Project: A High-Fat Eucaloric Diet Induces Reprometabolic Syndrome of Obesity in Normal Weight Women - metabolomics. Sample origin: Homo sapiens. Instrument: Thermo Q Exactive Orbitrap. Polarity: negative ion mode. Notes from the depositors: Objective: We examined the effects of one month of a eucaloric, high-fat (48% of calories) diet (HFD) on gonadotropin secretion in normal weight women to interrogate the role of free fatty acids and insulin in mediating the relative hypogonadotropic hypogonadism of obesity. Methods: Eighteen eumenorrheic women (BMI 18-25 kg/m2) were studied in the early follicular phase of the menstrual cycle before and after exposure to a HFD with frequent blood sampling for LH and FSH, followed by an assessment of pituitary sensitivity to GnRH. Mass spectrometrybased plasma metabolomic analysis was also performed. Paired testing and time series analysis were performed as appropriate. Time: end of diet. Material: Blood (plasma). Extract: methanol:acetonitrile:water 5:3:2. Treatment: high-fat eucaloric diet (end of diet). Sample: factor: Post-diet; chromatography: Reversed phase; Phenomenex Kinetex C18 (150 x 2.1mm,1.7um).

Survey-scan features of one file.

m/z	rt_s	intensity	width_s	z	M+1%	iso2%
170.072	164	1.4e5	6	-	-	-
219.088	164	1.4e5	4	-	-	-
253.121	164	1.4e5	4	-	-	-
125.054	164	1.3e5	3	-	-	-
242.105	164	1.3e5	8	-	-	-
190.062	164	1.1e5	6	-	-	-
152.082	164	1.1e5	10	-	-	-
131.060	164	1.1e5	17	-	-	-
199.098	164	1.1e5	5	-	-	-
97.003	164	1.0e5	5	-	-	-
229.121	164	9.7e4	13	-	-	-
222.078	164	9.5e4	4	-	-	-
269.116	164	9.2e4	10	-	-	-
215.094	164	9.0e4	8	-	-	-
199.081	164	8.8e4	8	-	-	-
415.209	164	7.6e4	3	-	-	-
151.070	164	7.4e4	11	-	-	-
246.099	164	7.4e4	3	-	-	-
154.040	164	6.1e4	3	-	-	-
489.359	164	9.9e4	4	-	-	-
100.998	165	3.3e5	3	-	-	-
116.923	165	2.2e5	7	-	-	-
536.381	165	1.8e5	14	-	-	-
521.389	165	1.5e5	21	-	-	-
830.592	165	5.7e4	5	-	-	-
491.375	165	5.3e4	5	-	-	-
184.915	166	1.1e5	9	-	-	-
256.847	166	1.1e5	20	-	-	-
375.326	166	6.2e4	5	-	-	-
535.353	166	4.7e4	4	-	-	-
129.975	166	6.9e4	8	-	-	-
205.966	166	5.5e4	2	-	-	-
201.906	166	9.8e4	22	-	-	-
465.308	167	7.5e4	8	-	-	-
102.955	167	7.1e4	5	-	-	-
142.019	167	6.2e4	3	-	-	-
511.401	167	6.2e4	2	-	-	-
141.066	167	7.0e4	3	-	-	-
198.931	167	6.3e4	3	-	-	-
77.013	167	6.1e4	4	-	-	-
147.075	167	5.0e4	3	-	-	-
309.205	168	1.2e5	2	-	-	-
635.545	168	1.1e5	2	-	-	-
287.223	168	9.5e4	2	-	-	-
571.513	168	3.7e5	2	1	36	-
687.579	168	2.2e5	14	1	61	-
614.359	168	1.5e5	18	-	-	-
299.259	168	1.3e5	12	-	-	-
323.221	168	9.2e4	2	-	-	-
414.305	168	9.1e4	15	-	-	-
844.607	168	8.8e4	14	-	-	-
891.596	168	8.8e4	11	-	-	-
337.206	168	8.8e4	1	-	-	-
876.577	168	8.7e4	8	-	-	-
871.692	168	7.0e4	9	-	-	-
404.329	168	6.1e4	3	-	-	-
93.824	168	6.0e4	14	-	-	-
755.580	168	4.9e4	3	-	-	-
216.854	168	2.9e5	19	-	-	-
160.934	168	2.0e5	20	-	-	-
594.376	168	1.5e5	19	-	-	-
517.390	168	1.2e5	3	-	-	-
433.333	168	1.0e5	8	-	-	-
146.965	168	9.8e4	39	-	-	-
194.905	168	8.0e4	12	-	-	-
84.019	168	7.8e4	4	-	-	-
672.353	168	7.1e4	6	-	-	-
671.297	168	6.8e4	15	-	-	-
162.030	168	6.4e4	8	-	-	-
636.380	168	6.2e4	2	-	-	-
153.030	168	5.3e4	3	-	-	-
161.913	169	8.8e4	21	-	-	-
854.589	169	7.4e4	6	-	-	-
868.602	169	7.4e4	14	-	-	-
829.577	169	7.1e4	4	-	-	-
169.061	169	5.9e4	5	-	-	-
558.402	169	5.6e4	3	-	-	-
597.529	169	1.9e5	2	1	46	-
898.492	169	9.9e4	21	-	-	-
582.379	169	5.6e4	3	-	-	-
116.924	170	2.8e5	6	-	-	-
401.291	170	2.5e5	2	-	-	-
265.121	170	9.8e4	2	-	-	-
313.239	170	9.7e4	1	-	-	-
290.117	170	6.7e4	3	-	-	-
163.098	170	5.7e4	2	-	-	-
375.314	170	1.3e5	13	-	-	-
149.054	170	7.5e4	5	-	-	-
899.495	170	7.2e4	7	-	-	-
256.095	170	7.2e4	4	-	-	-
806.592	170	6.6e4	5	-	-	-
765.557	170	6.5e4	2	-	-	-
208.062	170	5.9e4	4	-	-	-
213.078	170	5.4e4	2	-	-	-
258.100	170	5.2e4	2	-	-	-
94.028	171	7.3e4	3	-	-	-
134.046	171	6.7e4	7	-	-	-
136.014	171	6.4e4	6	-	-	-
389.336	171	2.5e5	36	-	-	-
389.331	171	2.1e5	13	-	-	-
201.097	171	8.2e4	4	-	-	-
160.087	171	8.0e4	8	-	-	-
403.325	171	1.8e5	17	-	-	-
378.293	171	1.5e5	25	-	-	-
657.336	171	1.0e5	9	-	-	-
473.364	171	1.0e5	2	-	-	-
298.157	171	7.0e4	5	-	-	-
702.543	171	6.4e4	5	-	-	-
375.262	171	5.9e4	9	-	-	-
474.388	172	7.3e4	14	-	-	-
661.560	172	6.4e4	1	-	-	-
392.320	172	9.4e4	13	-	-	-
116.914	172	6.7e4	3	-	-	-
230.068	172	6.7e4	4	-	-	-
108.046	172	6.0e4	2	-	-	-
293.249	172	8.0e4	3	-	-	-
112.998	172	6.7e4	20	-	-	-
305.198	172	6.1e4	6	-	-	-
135.038	173	8.2e4	13	-	-	-
147.055	173	6.9e4	6	-	-	-
141.066	173	6.2e4	4	-	-	-
135.055	173	2.4e5	2	-	-	-
218.105	173	1.6e5	2	-	-	-
217.084	173	1.1e5	7	-	-	-
185.046	173	1.1e5	7	-	-	-
250.085	173	1.0e5	9	-	-	-
305.127	173	9.9e4	10	-	-	-
244.084	173	9.3e4	10	-	-	-
291.112	173	9.1e4	4	-	-	-
149.054	173	8.7e4	5	-	-	-
269.116	173	8.7e4	5	-	-	-
267.100	173	7.9e4	6	-	-	-
213.078	173	7.6e4	3	-	-	-
192.088	173	7.5e4	7	-	-	-
108.046	173	6.9e4	3	-	-	-
168.077	173	6.1e4	4	-	-	-
329.289	173	3.7e5	12	1	24	-
597.369	173	3.6e5	14	1	51	-
392.310	173	3.2e5	29	-	-	-
611.330	173	3.1e5	27	-	-	-
779.571	173	1.9e5	18	-	-	-
804.575	173	1.9e5	15	-	-	-
853.580	173	1.6e5	12	-	-	-
535.405	173	1.5e5	20	-	-	-
97.328	173	1.1e5	46	-	-	-
672.354	173	7.9e4	2	-	-	-
830.592	173	6.9e4	4	-	-	-
415.323	173	6.8e4	2	-	-	-
375.326	173	6.6e4	3	-	-	-
552.365	173	5.8e4	2	-	-	-
792.577	174	4.1e5	16	1	46	-
818.591	174	2.3e5	16	1	54	-
375.269	174	1.3e5	38	-	-	-
93.399	174	6.1e4	12	-	-	-
83.000	174	5.7e4	2	-	-	-
77.013	174	6.8e4	5	-	-	-
116.923	174	3.8e5	9	-	-	-
142.019	174	6.0e4	5	-	-	-
215.094	175	7.7e4	10	-	-	-
133.944	175	7.6e4	3	-	-	-
248.080	175	7.5e4	3	-	-	-
341.270	175	1.3e5	2	-	-	-
465.308	175	7.1e4	3	-	-	-
451.292	175	7.1e4	13	-	-	-
489.358	175	7.0e4	4	-	-	-
161.913	175	6.5e4	2	-	-	-
805.580	175	6.0e4	6	-	-	-
368.266	175	5.7e4	3	-	-	-
612.387	176	1.7e5	15	-	-	-
794.573	176	1.5e5	33	-	-	-
206.076	176	9.5e4	4	-	-	-
109.003	176	9.5e4	8	-	-	-
218.068	176	8.8e4	13	-	-	-
423.349	176	8.7e4	4	-	-	-
672.354	176	8.4e4	1	-	-	-
276.101	176	8.4e4	3	-	-	-
145.059	176	7.9e4	6	-	-	-
227.069	176	7.7e4	4	-	-	-
185.046	176	7.7e4	2	-	-	-
258.100	176	7.4e4	3	-	-	-
230.068	176	6.8e4	2	-	-	-
201.097	176	6.4e4	3	-	-	-
451.326	176	1.2e5	5	-	-	-
112.998	176	7.8e4	3	-	-	-
790.562	176	7.5e4	12	-	-	-
115.014	176	3.5e5	2	-	-	-
612.332	176	1.3e5	27	-	-	-
367.358	176	1.1e5	6	-	-	-
785.671	176	1.1e5	16	1	61	-
118.003	176	8.7e4	3	-	-	-
677.450	176	6.9e4	6	-	-	-
862.554	176	6.1e4	3	-	-	-
780.574	177	7.9e4	12	-	-	-
117.931	177	8.5e4	16	-	-	-
517.390	177	7.4e4	1	-	-	-
389.283	177	2.2e5	4	-	-	-
164.057	177	1.1e5	11	-	-	-
613.385	177	7.0e4	5	-	-	-
203.105	178	9.2e4	13	-	-	-
137.939	178	7.8e4	7	-	-	-
93.027	178	8.7e4	2	-	-	-
110.023	178	9.2e4	16	-	-	-
147.055	178	7.3e4	3	-	-	-
266.116	179	4.3e5	2	-	-	-
265.148	179	4.0e5	29	-	-	-
807.604	179	3.6e5	2	1	56	-
374.282	179	3.3e5	2	-	-	-
176.093	179	3.3e5	6	-	-	-
254.116	179	3.1e5	2	-	-	-
224.094	179	3.0e5	2	-	-	-
214.110	179	3.0e5	4	-	-	-
495.318	179	2.9e5	2	-	-	-
65.171	179	2.7e5	1	-	-	-
320.271	179	2.5e5	2	-	-	-
861.551	179	2.5e5	3	-	-	-
65.059	179	2.4e5	2	-	-	-
353.282	179	2.3e5	2	-	-	-
326.188	179	2.2e5	30	-	-	-
241.121	179	2.2e5	4	-	-	-
778.574	179	2.2e5	5	-	-	-
700.530	179	2.2e5	12	-	-	-
509.362	179	2.1e5	5	-	-	-
231.100	179	2.1e5	5	-	-	-
886.554	179	2.0e5	22	-	-	-
194.049	179	1.8e5	5	-	-	-
307.143	179	1.6e5	6	-	-	-
292.132	179	1.6e5	3	-	-	-
298.156	179	1.4e5	9	-	-	-
232.084	179	1.4e5	8	-	-	-
789.592	179	1.4e5	2	-	-	-
185.027	179	1.4e5	6	-	-	-
309.175	179	1.4e5	3	-	-	-
277.184	179	1.3e5	3	-	-	-
265.121	179	1.3e5	2	-	-	-
181.051	179	1.3e5	3	-	-	-
744.556	179	1.3e5	15	-	-	-
290.116	179	1.2e5	4	-	-	-
395.151	179	1.2e5	2	-	-	-
163.098	179	1.1e5	2	-	-	-
750.545	179	1.0e5	20	-	-	-
897.815	179	9.7e4	2	-	-	-
411.348	179	9.5e4	3	-	-	-
242.176	179	9.2e4	8	-	-	-
159.941	179	8.6e4	3	-	-	-
613.330	179	7.9e4	5	-	-	-
447.349	179	3.3e5	10	1	35	-
256.222	179	3.1e5	2	-	-	-
663.507	179	2.9e5	3	1	35	-
355.159	179	2.4e5	2	-	-	-
754.576	179	1.9e5	9	-	-	-
291.210	179	1.4e5	1	-	-	-
473.364	179	1.2e5	6	-	-	-
174.066	179	2.5e5	2	-	-	-
367.297	179	2.0e5	2	-	-	-
222.078	179	1.9e5	5	-	-	-
339.266	179	1.8e5	4	-	-	-
195.067	179	1.5e5	4	-	-	-
179.093	179	1.2e5	5	-	-	-
217.073	179	1.2e5	6	-	-	-
250.085	179	1.1e5	3	-	-	-
240.089	179	1.1e5	8	-	-	-
177.041	179	1.0e5	16	-	-	-
299.259	179	9.2e4	4	-	-	-
141.030	179	7.4e4	5	-	-	-
573.454	180	1.9e5	2	-	-	-
312.255	180	1.1e5	2	-	-	-
559.471	180	3.7e5	2	1	56	-
66.942	180	1.5e5	2	-	-	-
293.180	180	8.7e4	24	-	-	-
112.998	180	8.6e4	3	-	-	-
215.010	180	7.9e4	4	-	-	-
242.116	180	2.1e5	8	-	-	-
93.044	180	1.4e5	8	-	-	-
178.073	180	1.2e5	6	-	-	-
218.068	180	1.0e5	2	-	-	-
174.086	180	9.4e4	11	-	-	-
137.054	180	9.1e4	3	-	-	-
139.014	180	7.4e4	2	-	-	-
131.009	180	1.6e5	4	-	-	-
368.266	180	7.9e4	3	-	-	-
833.620	181	4.2e5	2	1	53	21
116.931	181	3.9e5	19	-	-	-
381.175	181	3.2e5	2	-	-	-
106.036	181	3.1e5	6	-	-	-
400.297	181	3.0e5	2	-	-	-
106.043	181	2.9e5	2	-	-	-
689.522	181	2.9e5	2	1	31	-
201.078	181	2.8e5	6	-	-	-
187.081	181	2.8e5	2	-	-	-
172.070	181	2.7e5	1	-	-	-
203.093	181	2.4e5	3	-	-	-
521.334	181	2.3e5	3	-	-	-
128.034	181	2.2e5	24	-	-	-
230.105	181	2.1e5	3	-	-	-
365.281	181	2.1e5	4	-	-	-
443.357	181	2.0e5	3	-	-	-
305.127	181	2.0e5	5	-	-	-
199.098	181	1.7e5	5	-	-	-
219.088	181	1.7e5	2	-	-	-
180.077	181	1.7e5	3	-	-	-
229.121	181	1.7e5	2	-	-	-
415.308	181	1.7e5	2	-	-	-
270.112	181	1.6e5	6	-	-	-
268.132	181	1.6e5	3	-	-	-
226.073	181	1.5e5	5	-	-	-
176.082	181	1.4e5	2	-	-	-
70.563	181	1.4e5	2	-	-	-
120.043	181	1.4e5	5	-	-	-
162.030	181	1.4e5	10	-	-	-
282.111	181	1.3e5	8	-	-	-
253.085	181	1.3e5	16	-	-	-
421.167	181	1.2e5	3	-	-	-
296.127	181	1.2e5	4	-	-	-
815.609	181	1.1e5	3	1	77	-
923.830	181	1.1e5	2	-	-	-
194.905	181	1.1e5	3	-	-	-
160.087	181	9.9e4	4	-	-	-
127.014	181	9.8e4	4	-	-	-
139.061	181	9.5e4	4	-	-	-
189.041	181	9.0e4	2	-	-	-
212.057	181	8.8e4	5	-	-	-
748.529	181	8.4e4	3	-	-	-
109.003	181	7.0e4	2	-	-	-
297.153	181	4.4e5	31	-	-	-
317.226	181	4.3e5	2	-	-	-
68.062	181	2.9e5	2	-	-	-
152.046	181	2.3e5	6	-	-	-
67.949	181	2.3e5	2	-	-	-
393.313	181	2.2e5	3	-	-	-
379.297	181	1.9e5	3	-	-	-
449.364	181	1.8e5	7	-	-	-
319.223	181	1.5e5	1	-	-	-
418.308	181	1.3e5	2	-	-	-
381.277	181	1.3e5	3	-	-	-
366.226	181	1.1e5	4	-	-	-
170.072	181	1.1e5	2	-	-	-
926.658	181	1.0e5	1	-	-	-
114.935	181	9.5e4	3	-	-	-
465.359	181	9.4e4	1	-	-	-
297.244	181	7.9e4	3	-	-	-
639.576	181	1.3e5	3	-	-	-
309.175	181	1.1e5	6	-	-	-
116.893	181	9.7e4	24	-	-	-
137.939	182	1.1e5	21	-	-	-
491.375	182	8.3e4	3	-	-	-
701.538	182	1.4e5	28	-	-	-
591.465	182	1.0e5	2	-	-	-
267.100	182	6.5e4	3	-	-	-
117.923	182	5.3e4	3	-	-	-
180.033	183	2.8e5	31	-	-	-
389.336	183	2.2e5	11	-	-	-
241.217	183	1.4e5	13	-	-	-
785.671	183	1.0e5	14	-	-	-
853.580	183	8.4e4	5	-	-	-
890.593	183	8.3e4	2	-	-	-
143.107	183	7.9e4	7	-	-	-
557.458	183	7.5e4	4	-	-	-
313.165	183	6.7e4	4	-	-	-
165.077	184	4.2e5	44	-	-	-
149.054	184	1.0e5	20	-	-	-
160.087	184	7.6e4	2	-	-	-
206.076	184	7.5e4	4	-	-	-
119.035	184	4.4e5	3	-	-	-
151.061	184	2.2e5	6	-	-	-
267.233	184	1.9e5	3	-	-	-
637.561	184	1.8e5	3	-	-	-
340.204	184	1.3e5	26	-	-	-
136.014	184	1.1e5	3	-	-	-
375.319	184	1.1e5	10	-	-	-
124.998	184	1.0e5	2	-	-	-
179.093	184	9.8e4	10	-	-	-
263.105	184	9.5e4	3	-	-	-
153.030	184	7.5e4	3	-	-	-
117.027	184	7.1e4	2	-	-	-
820.606	184	6.8e4	7	-	-	-
375.314	184	6.7e4	3	-	-	-
887.560	184	6.4e4	3	-	-	-
186.042	184	9.4e4	2	-	-	-
203.068	184	7.0e4	8	-	-	-
213.078	184	6.4e4	2	-	-	-
131.009	185	1.9e5	1	-	-	-
248.080	185	1.0e5	4	-	-	-
94.028	185	8.6e4	3	-	-	-
593.374	185	3.8e5	15	1	45	-
127.000	185	3.6e5	19	-	-	-
473.386	185	2.4e5	12	-	-	-
362.287	185	1.8e5	13	-	-	-
389.283	185	1.8e5	13	-	-	-
479.375	185	1.7e5	2	-	-	-
867.595	185	1.5e5	11	-	-	-
285.084	185	1.3e5	16	-	-	-
117.931	185	1.2e5	19	-	-	-
375.269	185	1.1e5	13	-	-	-
160.935	185	1.0e5	8	-	-	-
780.575	185	8.7e4	5	-	-	-
116.936	185	7.9e4	2	-	-	-
671.298	185	7.5e4	6	-	-	-
451.326	185	1.5e5	13	-	-	-
612.332	185	1.4e5	11	1	46	-
535.406	185	1.3e5	7	-	-	-
